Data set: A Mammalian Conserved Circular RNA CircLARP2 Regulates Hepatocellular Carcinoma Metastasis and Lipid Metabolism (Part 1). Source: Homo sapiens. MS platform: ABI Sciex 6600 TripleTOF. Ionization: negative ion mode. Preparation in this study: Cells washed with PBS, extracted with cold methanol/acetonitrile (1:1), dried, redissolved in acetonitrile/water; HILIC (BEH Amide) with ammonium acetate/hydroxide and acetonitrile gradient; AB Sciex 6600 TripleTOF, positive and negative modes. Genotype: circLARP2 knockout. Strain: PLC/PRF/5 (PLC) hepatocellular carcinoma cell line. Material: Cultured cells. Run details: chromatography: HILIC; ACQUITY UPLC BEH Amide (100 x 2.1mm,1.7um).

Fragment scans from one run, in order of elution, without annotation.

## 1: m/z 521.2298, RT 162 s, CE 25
major [20-100%]: 112.9850; 351.2678; 385.2541; 180.9729; 453.2391; 316.8888; 248.9612; 248.9023; 407.2364 | minor [0-20%]: 338.8807; 475.3367; 312.0514; 409.7314

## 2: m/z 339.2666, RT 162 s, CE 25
major [20-100%]: 271.2299; 163.1126; 213.8512; 213.8756; 212.9324

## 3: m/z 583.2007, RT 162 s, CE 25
major [20-100%]: 242.9444; 174.9556; 469.2098; 515.2142; 423.2200; 310.9337 | minor [0-20%]: 214.1924; 214.1727; 310.8707; 378.8580; 437.0568; 425.3290; 397.4448; 255.9431; 138.9746

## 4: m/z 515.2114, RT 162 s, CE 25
major [20-100%]: 174.9559; 242.9442; 423.2198; 469.2082 | minor [0-20%]: 310.8721; 310.9330; 515.2150; 378.8588; 336.2199; 350.8704; 339.7359; 131.8618; 293.1622; 149.1847

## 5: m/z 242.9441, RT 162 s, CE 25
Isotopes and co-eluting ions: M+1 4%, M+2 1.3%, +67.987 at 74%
major [20-100%]: 174.9559; 146.9608

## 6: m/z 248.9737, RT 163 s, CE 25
major [20-100%]: 112.9849; 248.9740 | minor [0-20%]: 180.9119; 180.9233; 136.9100; 180.9723; 214.2263; 198.9232; 214.2036

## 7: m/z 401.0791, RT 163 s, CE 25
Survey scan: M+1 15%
major [20-100%]: 331.1097; 357.0888; 112.9848; 313.1006; 248.9064 | minor [0-20%]: 264.9373; 174.9548; 83.0404; 190.1360; 178.9630; 79.8798

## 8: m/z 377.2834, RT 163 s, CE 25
major [20-100%]: 333.2928; 377.2825 | minor [0-20%]: 174.9565; 111.0558; 276.2717; 240.9303; 178.9493; 104.9534; 305.2974

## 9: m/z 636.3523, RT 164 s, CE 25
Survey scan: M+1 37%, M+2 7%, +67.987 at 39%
major [20-100%]: 112.9849 | minor [0-20%]: 216.0489; 280.9202; 216.0283

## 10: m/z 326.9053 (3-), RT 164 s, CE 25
major [20-100%]: 190.9280; 146.9381; 174.9559; 283.2451 | minor [0-20%]: 102.9480; 214.3910; 282.8542; 242.9471; 298.8537; 146.9588; 112.9849; 308.8953; 229.1963; 149.0298; 147.8416; 88.7213; 78.9366

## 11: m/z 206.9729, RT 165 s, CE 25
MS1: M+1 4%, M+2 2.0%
major [20-100%]: 162.9826; 206.9730 | minor [0-20%]: 118.9924

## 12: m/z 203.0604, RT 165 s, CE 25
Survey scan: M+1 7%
major [20-100%]: 161.0130; 203.0607 | minor [0-20%]: 118.9657; 114.9378; 156.9987; 158.9972; 184.9505; 184.8770; 156.9555; 175.0654; 115.9201; 160.8919; 201.0446; 99.9254; 146.9614; 158.9282; 113.0607; 184.1198

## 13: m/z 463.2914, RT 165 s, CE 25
major [20-100%]: 463.2897; 174.9558 | minor [0-20%]: 190.9285; 242.9441; 96.9593; 395.2220; 327.2373; 214.8217; 146.9385; 112.9855; 258.9284; 344.9074; 368.9990

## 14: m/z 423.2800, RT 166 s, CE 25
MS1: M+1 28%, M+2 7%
major [20-100%]: 423.2805 | minor [0-20%]: 218.9828; 214.0056; 96.9595; 174.9564; 218.9503; 326.9037; 357.1956; 384.9331; 265.1837; 405.8972

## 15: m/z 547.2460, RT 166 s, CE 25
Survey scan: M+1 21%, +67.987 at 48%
major [20-100%]: 411.2693; 377.2825; 342.8928; 274.9051; 479.2576; 410.8767; 112.9854; 331.2899; 174.9548; 547.2387; 514.7639; 86.0857

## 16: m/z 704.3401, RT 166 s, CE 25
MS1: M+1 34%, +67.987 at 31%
major [20-100%]: 112.9847 | minor [0-20%]: 301.9438; 668.2911; 174.9564; 399.4283; 409.7079; 310.2590; 293.8904

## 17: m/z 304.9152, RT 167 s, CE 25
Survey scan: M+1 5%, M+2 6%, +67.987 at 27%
major [20-100%]: 174.9559 | minor [0-20%]: 146.9607; 304.9155; 276.9195

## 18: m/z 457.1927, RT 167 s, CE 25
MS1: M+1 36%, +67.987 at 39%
major [20-100%]: 457.1930; 174.9559 | minor [0-20%]: 160.9767; 304.9145; 146.9608; 118.9658; 320.8883; 126.1683; 302.1743

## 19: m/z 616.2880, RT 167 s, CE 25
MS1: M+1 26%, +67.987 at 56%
major [20-100%]: 480.3116; 283.2643; 112.9848; 548.2964 | minor [0-20%]: 196.0381; 174.9569; 266.8354; 216.8232; 116.8593

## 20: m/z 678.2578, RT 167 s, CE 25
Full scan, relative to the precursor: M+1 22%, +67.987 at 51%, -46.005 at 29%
major [20-100%]: 564.2646; 325.9969; 174.9561; 214.8363 | minor [0-20%]: 304.9372; 298.0047; 413.2274; 406.8687; 279.9904; 87.0539; 112.9853

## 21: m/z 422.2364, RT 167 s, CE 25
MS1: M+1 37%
major [20-100%]: 100.9675; 216.5846; 226.4592; 281.5930; 181.8164; 130.7909; 77.3243

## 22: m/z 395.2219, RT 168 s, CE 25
major [20-100%]: 190.9284; 174.9561; 146.9381; 327.2341 | minor [0-20%]: 283.2442; 191.9463; 242.9442; 395.2199; 368.9940; 217.9323; 258.9164; 112.9849; 243.0269; 100.0676; 125.9822

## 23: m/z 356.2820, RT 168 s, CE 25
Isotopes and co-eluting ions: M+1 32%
major [20-100%]: 174.9566; 288.9375; 112.9848; 158.9779; 248.9024

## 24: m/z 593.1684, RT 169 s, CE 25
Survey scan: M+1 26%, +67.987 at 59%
major [20-100%]: 174.9558; 457.1936; 304.9164 | minor [0-20%]: 242.9422; 546.6234; 252.9158

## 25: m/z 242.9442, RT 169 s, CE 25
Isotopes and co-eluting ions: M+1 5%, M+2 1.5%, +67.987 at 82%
major [20-100%]: 174.9559; 146.9608 | minor [0-20%]: 148.9562

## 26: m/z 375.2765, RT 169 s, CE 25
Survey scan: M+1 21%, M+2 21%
major [20-100%]: 102.9560; 213.8725; 238.8754; 359.1551; 170.9443 | minor [0-20%]: 291.0940; 174.9560; 112.9851; 249.9931; 307.8279; 250.7275; 301.8978

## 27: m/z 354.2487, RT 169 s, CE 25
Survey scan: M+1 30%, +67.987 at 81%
major [20-100%]: 218.9828; 257.9119; 196.2365; 96.0607

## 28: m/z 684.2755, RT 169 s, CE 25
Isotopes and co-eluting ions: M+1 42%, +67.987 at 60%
major [20-100%]: 480.3112; 283.2650; 112.9852 | minor [0-20%]: 548.2921; 301.9495; 196.0382; 174.9568

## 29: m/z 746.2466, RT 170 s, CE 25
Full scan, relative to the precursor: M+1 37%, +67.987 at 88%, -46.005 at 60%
major [20-100%]: 564.2645; 112.9849; 304.9389; 301.9509; 632.2510; 413.2245; 174.9569; 116.9277; 95.9814; 138.8975; 115.9092

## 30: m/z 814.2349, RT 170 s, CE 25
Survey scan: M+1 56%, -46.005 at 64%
major [20-100%]: 174.9558; 564.2598; 112.9854; 304.9370; 122.9748; 632.2517; 372.9252; 149.1050

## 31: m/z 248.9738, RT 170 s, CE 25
major [20-100%]: 248.9740; 112.9849 | minor [0-20%]: 180.9120; 180.9235; 180.9734; 136.9095; 214.2176; 136.9314; 220.9123

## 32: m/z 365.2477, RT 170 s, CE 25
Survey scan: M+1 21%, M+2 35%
major [20-100%]: 174.9558; 215.2006; 160.9771; 235.9265; 166.9241; 346.1438; 146.9605; 297.1561; 96.8743

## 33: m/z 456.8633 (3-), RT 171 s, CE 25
major [20-100%]: 174.9559; 320.8859; 304.9147 | minor [0-20%]: 276.8976; 189.1528; 88.3879; 100.4866; 111.8699; 224.5571; 184.9480; 217.9690; 81.2679

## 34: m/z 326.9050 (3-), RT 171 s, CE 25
major [20-100%]: 146.9382; 190.9281; 174.9558; 283.2443 | minor [0-20%]: 102.9481; 214.2423; 298.8565; 229.1975; 116.9280; 112.9855; 146.9012; 104.2917; 608.9716; 819.0229; 514.4172; 91.0431; 105.0939; 105.9785

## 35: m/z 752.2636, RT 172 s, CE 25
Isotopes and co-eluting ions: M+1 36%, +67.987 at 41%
major [20-100%]: 480.3121; 112.9849; 548.2944; 283.2654; 174.9568 | minor [0-20%]: 434.8697; 579.5216; 203.0320; 193.8531

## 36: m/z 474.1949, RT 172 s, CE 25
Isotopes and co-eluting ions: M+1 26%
major [20-100%]: 190.9653; 357.1741; 401.1659 | minor [0-20%]: 474.1938; 313.1843; 103.9192; 214.0680; 146.9746; 174.9553; 338.8851; 92.0642; 188.9500; 447.0320; 214.0481; 258.1059; 110.1222; 87.1188

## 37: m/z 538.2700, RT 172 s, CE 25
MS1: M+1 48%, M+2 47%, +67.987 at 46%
major [20-100%]: 283.2652; 480.3124; 538.2687 | minor [0-20%]: 174.9552; 112.9849

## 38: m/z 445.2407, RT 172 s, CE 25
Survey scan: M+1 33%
major [20-100%]: 445.2406; 188.9986 | minor [0-20%]: 326.9062; 308.9070; 174.9557; 181.8783; 294.8019; 78.9584; 210.8300

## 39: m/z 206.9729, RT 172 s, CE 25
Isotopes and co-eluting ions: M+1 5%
major [20-100%]: 162.9826; 206.9730 | minor [0-20%]: 118.9924

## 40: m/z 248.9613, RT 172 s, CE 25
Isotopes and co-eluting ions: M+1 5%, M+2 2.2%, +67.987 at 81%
major [20-100%]: 112.9850 | minor [0-20%]: 180.9124; 180.9239; 180.9725; 198.9240; 136.9316; 136.9098

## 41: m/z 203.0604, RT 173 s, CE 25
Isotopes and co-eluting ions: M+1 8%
major [20-100%]: 161.0129; 203.0605 | minor [0-20%]: 118.9656; 114.9379; 156.9991; 158.9974; 156.9550; 184.9501; 175.0655; 201.0446; 146.9609; 160.8926; 115.9198

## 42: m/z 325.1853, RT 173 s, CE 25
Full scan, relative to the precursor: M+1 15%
major [20-100%]: 325.1848 | minor [0-20%]: 189.0082; 174.9556; 144.9425; 146.9604; 188.9497; 256.9122; 178.9492; 189.9310; 252.8801; 188.9321; 240.9023; 279.8560; 108.9230; 212.9161; 144.9581; 126.9042; 82.0897

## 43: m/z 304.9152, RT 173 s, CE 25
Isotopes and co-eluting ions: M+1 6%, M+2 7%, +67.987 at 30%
major [20-100%]: 174.9559 | minor [0-20%]: 146.9608; 304.9149; 248.9244; 276.9194; 158.9783

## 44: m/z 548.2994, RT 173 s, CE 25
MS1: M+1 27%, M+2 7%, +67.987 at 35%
major [20-100%]: 283.2653; 480.3116 | minor [0-20%]: 196.0377; 214.0482; 419.4071; 174.9557; 140.0113; 502.2749; 209.2129

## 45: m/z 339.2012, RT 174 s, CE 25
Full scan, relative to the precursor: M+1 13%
major [20-100%]: 339.2010 | minor [0-20%]: 271.2291; 292.9138; 158.9278; 288.9036; 112.9850; 186.9279; 310.9237; 134.9763; 218.0349; 117.9660; 277.8862; 186.9392; 105.0143

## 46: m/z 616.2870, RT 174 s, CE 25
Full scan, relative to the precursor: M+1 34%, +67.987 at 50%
major [20-100%]: 480.3117; 283.2654; 548.2977 | minor [0-20%]: 196.0381; 112.9850; 174.9560; 304.9118; 216.0638

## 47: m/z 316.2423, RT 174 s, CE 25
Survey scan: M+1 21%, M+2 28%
major [20-100%]: 112.9849 | minor [0-20%]: 248.9035; 180.9736; 180.9131; 248.0106; 202.0036; 109.9808; 216.7624

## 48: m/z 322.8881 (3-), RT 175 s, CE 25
major [20-100%]: 174.9559; 254.9246; 186.9299; 255.2337; 106.9277 | minor [0-20%]: 146.9609; 213.8684; 232.8926; 102.9556; 176.9606; 254.8623; 194.9118; 112.9849; 875.2153; 192.8952; 730.6317; 334.8953; 238.9032

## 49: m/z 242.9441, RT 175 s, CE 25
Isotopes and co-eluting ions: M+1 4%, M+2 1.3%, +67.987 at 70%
major [20-100%]: 174.9559; 146.9608

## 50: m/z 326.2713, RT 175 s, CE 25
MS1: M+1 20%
major [20-100%]: 146.9383; 174.9558; 190.9282; 145.9415 | minor [0-20%]: 102.9484; 189.9321; 216.8090; 138.1039; 146.9598; 239.2166

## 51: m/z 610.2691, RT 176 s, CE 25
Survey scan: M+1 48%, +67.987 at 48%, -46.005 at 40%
major [20-100%]: 564.2664; 298.0031; 216.1214 | minor [0-20%]: 406.8694; 196.0383

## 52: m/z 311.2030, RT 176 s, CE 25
major [20-100%]: 174.9559 | minor [0-20%]: 146.9608; 311.2048; 282.8817; 242.9440

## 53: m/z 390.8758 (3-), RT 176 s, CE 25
major [20-100%]: 254.9207; 174.9558 | minor [0-20%]: 278.8982; 322.8488; 323.2205; 655.7953; 716.1176; 345.8486; 393.8300; 311.1295; 924.9640

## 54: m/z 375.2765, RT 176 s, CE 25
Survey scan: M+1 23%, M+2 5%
major [20-100%]: 359.1548; 291.0916; 102.9560; 214.2182; 174.9562 | minor [0-20%]: 193.0771; 313.2181; 306.9170; 185.9136

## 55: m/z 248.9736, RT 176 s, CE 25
major [20-100%]: 112.9849; 248.9740 | minor [0-20%]: 180.9120; 180.9235; 180.9723; 198.9255; 136.9316; 220.9122; 136.9093

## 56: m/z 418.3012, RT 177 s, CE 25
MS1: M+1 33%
major [20-100%]: 418.3013 | minor [0-20%]: 174.9556; 301.9060; 87.9776

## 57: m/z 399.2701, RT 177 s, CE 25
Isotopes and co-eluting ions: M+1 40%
major [20-100%]: 262.9385; 365.2831; 321.2912 | minor [0-20%]: 194.9240; 174.9561; 215.1236; 112.9848; 399.2713; 353.2846; 148.9176; 317.9608; 132.9787; 234.9414; 218.9476; 239.9374

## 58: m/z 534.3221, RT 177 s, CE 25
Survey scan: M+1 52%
major [20-100%]: 309.2812 | minor [0-20%]: 262.9377; 174.9559; 330.9275; 322.9009; 262.9655; 351.0112; 147.8902

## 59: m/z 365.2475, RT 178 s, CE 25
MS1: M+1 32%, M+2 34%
major [20-100%]: 321.2921; 174.9565; 160.9761; 235.9269; 215.0352; 297.2426; 146.9601 | minor [0-20%]: 196.9766; 138.9380; 91.9036

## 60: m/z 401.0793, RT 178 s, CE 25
major [20-100%]: 331.1104; 112.9849; 357.0908; 313.0995; 313.1859 | minor [0-20%]: 357.1758; 248.9067; 264.9391; 174.9556; 333.0063; 180.9737; 301.9049; 96.9588; 367.2860; 282.0247; 221.1465; 382.8192; 359.1049

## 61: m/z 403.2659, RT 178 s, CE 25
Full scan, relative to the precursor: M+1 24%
major [20-100%]: 403.2654 | minor [0-20%]: 198.9221; 154.9325; 174.9559; 112.9849

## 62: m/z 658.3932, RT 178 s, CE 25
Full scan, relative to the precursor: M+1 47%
major [20-100%]: 229.1355; 255.1153; 590.2758; 216.9679; 273.1268; 112.9848; 580.4176; 174.9559; 324.1163; 304.9175; 370.4102; 300.8600; 203.2191

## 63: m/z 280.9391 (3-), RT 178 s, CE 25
major [20-100%]: 234.9333; 212.9335 | minor [0-20%]: 216.9223; 280.9370; 118.9665; 512.7291; 112.2963; 457.8203; 92.3383; 513.1370; 268.0565; 801.1778; 77.2887; 87.0070

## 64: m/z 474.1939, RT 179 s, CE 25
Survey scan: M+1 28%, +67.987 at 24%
major [20-100%]: 190.9649; 357.1747; 401.1651 | minor [0-20%]: 146.9745; 474.1960; 313.1850; 103.9194; 255.2339; 222.9551; 338.8810; 215.1105; 429.1978; 301.9103; 123.9458; 130.9438; 175.9397; 87.9246; 149.9223

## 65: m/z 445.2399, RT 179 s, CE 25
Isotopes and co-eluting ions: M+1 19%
major [20-100%]: 445.2407; 188.9984 | minor [0-20%]: 308.8956; 145.0081; 326.9030; 174.9554; 301.0958; 437.8057

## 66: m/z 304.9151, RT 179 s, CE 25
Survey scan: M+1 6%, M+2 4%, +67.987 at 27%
major [20-100%]: 174.9559 | minor [0-20%]: 146.9608; 304.9146; 248.9241; 276.9195

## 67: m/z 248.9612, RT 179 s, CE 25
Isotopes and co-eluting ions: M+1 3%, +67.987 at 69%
major [20-100%]: 112.9849 | minor [0-20%]: 180.9119; 180.9232; 180.9721; 198.9240; 220.9120; 136.9318

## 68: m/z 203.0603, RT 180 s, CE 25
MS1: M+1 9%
major [20-100%]: 161.0129; 203.0604 | minor [0-20%]: 118.9657; 114.9380; 156.9989; 158.9973; 175.0654; 160.9803; 201.0449; 115.9202; 146.9608

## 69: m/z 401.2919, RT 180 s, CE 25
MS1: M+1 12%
major [20-100%]: 331.1099; 357.0891; 112.9849; 313.1849; 357.1737; 313.0998; 174.9558 | minor [0-20%]: 264.9383; 264.8754; 180.9732; 136.1329; 139.8882

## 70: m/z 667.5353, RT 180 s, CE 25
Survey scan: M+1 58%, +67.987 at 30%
major [20-100%]: 255.2338; 667.5355 | minor [0-20%]: 256.2378; 112.9850; 215.9242; 252.7761; 75.9034; 77.8881

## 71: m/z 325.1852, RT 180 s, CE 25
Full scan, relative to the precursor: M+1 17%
major [20-100%]: 325.1852 | minor [0-20%]: 189.0087; 174.9563; 144.9425; 146.9609; 256.9120; 188.9321; 252.8791; 188.9499; 178.9488; 296.8709; 282.8821; 145.9419; 189.9320; 144.9033; 232.7822; 108.9232; 280.8737

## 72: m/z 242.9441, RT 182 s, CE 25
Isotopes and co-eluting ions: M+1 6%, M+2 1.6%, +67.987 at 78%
major [20-100%]: 174.9559; 146.9608

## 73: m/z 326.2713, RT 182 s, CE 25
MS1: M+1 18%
major [20-100%]: 146.9383; 174.9557; 190.9282 | minor [0-20%]: 102.9479; 189.9314; 145.9410; 215.2098; 146.9595; 108.8572

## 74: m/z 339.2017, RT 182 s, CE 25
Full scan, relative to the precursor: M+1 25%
major [20-100%]: 339.2012 | minor [0-20%]: 271.2283; 288.9040; 112.9848; 158.9283; 292.9128; 134.9759; 186.9397; 209.9300; 156.9991; 114.9373
